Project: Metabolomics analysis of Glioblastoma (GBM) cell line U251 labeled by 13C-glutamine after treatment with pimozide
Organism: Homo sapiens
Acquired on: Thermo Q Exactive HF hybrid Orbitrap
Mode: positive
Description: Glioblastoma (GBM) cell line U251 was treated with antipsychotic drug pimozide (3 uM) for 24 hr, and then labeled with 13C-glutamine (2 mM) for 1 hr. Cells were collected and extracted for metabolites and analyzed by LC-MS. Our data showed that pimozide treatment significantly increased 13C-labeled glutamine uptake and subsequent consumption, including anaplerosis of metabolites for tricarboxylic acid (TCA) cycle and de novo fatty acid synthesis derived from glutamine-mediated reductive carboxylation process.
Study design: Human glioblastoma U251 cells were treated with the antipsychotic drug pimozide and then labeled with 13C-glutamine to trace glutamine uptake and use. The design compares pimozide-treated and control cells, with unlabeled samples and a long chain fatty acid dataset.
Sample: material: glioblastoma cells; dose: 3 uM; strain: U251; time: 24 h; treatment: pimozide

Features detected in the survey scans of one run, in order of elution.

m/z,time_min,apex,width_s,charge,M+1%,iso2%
125.986,22.13,3.7e5,1,-,-,-
127.967,22.13,3.3e5,1,-,-,-
339.926,22.13,3.0e5,1,-,-,-
153.993,22.13,2.7e5,1,-,-,-
72.376,22.13,2.5e5,1,-,-,-
350.922,22.13,2.4e5,1,-,-,-
86.505,22.13,2.1e5,1,-,-,-
317.922,22.13,2.1e5,1,-,-,-
327.907,22.13,1.9e5,1,-,-,-
181.988,22.13,7.5e5,2,-,-,-
196.004,22.13,6.4e5,1,-,-,-
92.037,22.13,4.2e5,3,-,-,-
154.990,22.13,3.9e5,4,-,-,-
90.526,22.13,3.7e5,1,-,-,-
117.523,22.13,2.0e5,1,-,-,-
92.503,22.13,1.7e5,1,-,-,-
84.081,22.13,1.1e6,4,-,-,-
110.020,22.13,1.1e6,5,-,-,-
195.993,22.13,6.4e5,4,-,-,-
146.019,22.13,3.0e5,3,-,-,-
96.972,22.13,2.3e5,1,-,-,-
315.928,22.13,2.0e5,2,-,-,-
190.978,22.13,1.9e5,1,-,-,-
232.728,22.13,1.7e5,1,-,-,-
172.107,22.13,1.7e5,1,-,-,-
172.018,22.13,2.4e5,6,-,-,-
441.296,22.13,1.7e5,4,-,-,-
176.989,22.13,1.7e5,1,-,-,-
61.028,22.14,1.2e6,5,-,-,-
154.967,22.14,4.5e5,5,-,-,-
164.030,22.14,1.8e5,3,-,-,-
303.904,22.14,1.6e5,1,-,-,-
163.990,22.14,1.7e5,3,-,-,-
89.071,22.14,1.9e5,2,-,-,-
348.069,22.15,1.7e5,14,1,12,-
126.972,22.15,1.7e5,16,-,-,-
168.982,22.16,1.7e5,15,-,-,-
84.081,22.18,6.2e5,3,-,-,-
131.930,22.21,2.9e5,7,-,-,-
172.956,22.21,4.6e5,7,-,-,-
69.045,22.26,2.9e5,1,-,-,-
69.045,22.27,3.0e5,37,-,-,-
74.096,22.30,2.5e5,1,-,-,-
84.081,22.39,2.7e5,25,-,-,-
121.966,22.44,2.7e5,49,-,-,-
244.190,22.45,2.8e5,1,-,-,-
74.096,22.45,3.0e5,20,-,-,-
103.955,22.52,3.8e5,45,-,-,-
146.980,22.55,1.0e6,44,1,5,-
172.977,22.59,7.5e5,56,-,-,-
195.005,22.59,3.1e5,37,-,-,-
72.937,22.59,1.8e5,15,-,-,-
173.961,22.59,1.6e5,44,-,-,-
180.989,22.60,2.4e5,52,-,-,-
105.954,22.60,1.8e5,39,-,-,-
158.961,22.61,1.7e5,55,-,-,-
74.096,22.65,2.5e5,7,-,-,-
154.990,22.66,4.3e5,3,-,-,-
111.984,22.66,2.8e5,40,-,-,-
301.904,22.66,2.7e5,35,-,-,-
332.922,22.66,1.9e5,34,1,26,20
111.968,22.66,1.8e5,51,-,-,-
153.979,22.67,7.1e5,51,1,5,-
138.995,22.67,3.3e5,23,-,-,-
131.974,22.67,3.3e5,58,-,-,-
99.014,22.67,2.8e5,36,-,-,-
89.507,22.67,1.6e5,19,-,-,-
132.958,22.69,3.5e5,50,-,-,-
191.971,22.69,3.0e5,51,-,-,-
156.978,22.72,4.6e5,50,-,-,-
171.989,22.72,2.5e5,57,-,-,-
72.937,22.72,1.8e5,40,-,-,-
97.969,22.74,7.9e5,47,1,2,-
114.947,22.74,1.7e5,50,-,-,-
318.906,22.76,1.7e5,39,-,-,-
183.988,22.79,2.2e5,55,-,-,-
97.514,22.80,2.7e5,35,-,-,-
287.888,22.80,2.3e5,40,-,-,-
305.899,22.80,1.7e5,41,-,-,-
139.963,22.81,2.4e5,55,-,-,-
87.004,22.83,1.9e5,14,-,-,-
69.045,22.90,2.8e5,3,-,-,-
69.045,22.98,3.1e5,6,-,-,-
84.081,23.33,2.7e5,29,-,-,-
74.096,23.33,2.5e5,15,-,-,-
69.045,23.36,3.5e5,27,-,-,-
74.096,23.43,2.4e5,1,-,-,-
74.096,23.46,2.5e5,2,-,-,-
74.096,23.61,2.6e5,7,-,-,-
84.081,23.63,2.5e5,8,-,-,-
84.081,23.75,2.3e5,5,-,-,-
61.040,23.86,2.0e5,1,-,-,-
84.081,23.87,2.3e5,3,-,-,-
74.096,23.90,2.6e5,40,-,-,-
84.081,24.10,2.6e5,13,-,-,-
61.040,24.13,1.7e5,1,-,-,-
84.081,24.21,2.7e5,1,-,-,-
84.081,24.36,2.5e5,12,1,6,-
84.081,24.42,2.4e5,1,-,-,-
84.081,24.48,2.3e5,3,-,-,-
84.081,24.59,2.8e5,7,-,-,-
84.081,24.64,2.4e5,4,-,-,-
84.081,24.70,2.4e5,2,-,-,-
84.081,24.72,2.7e5,8,-,-,-
84.081,24.89,2.5e5,8,-,-,-
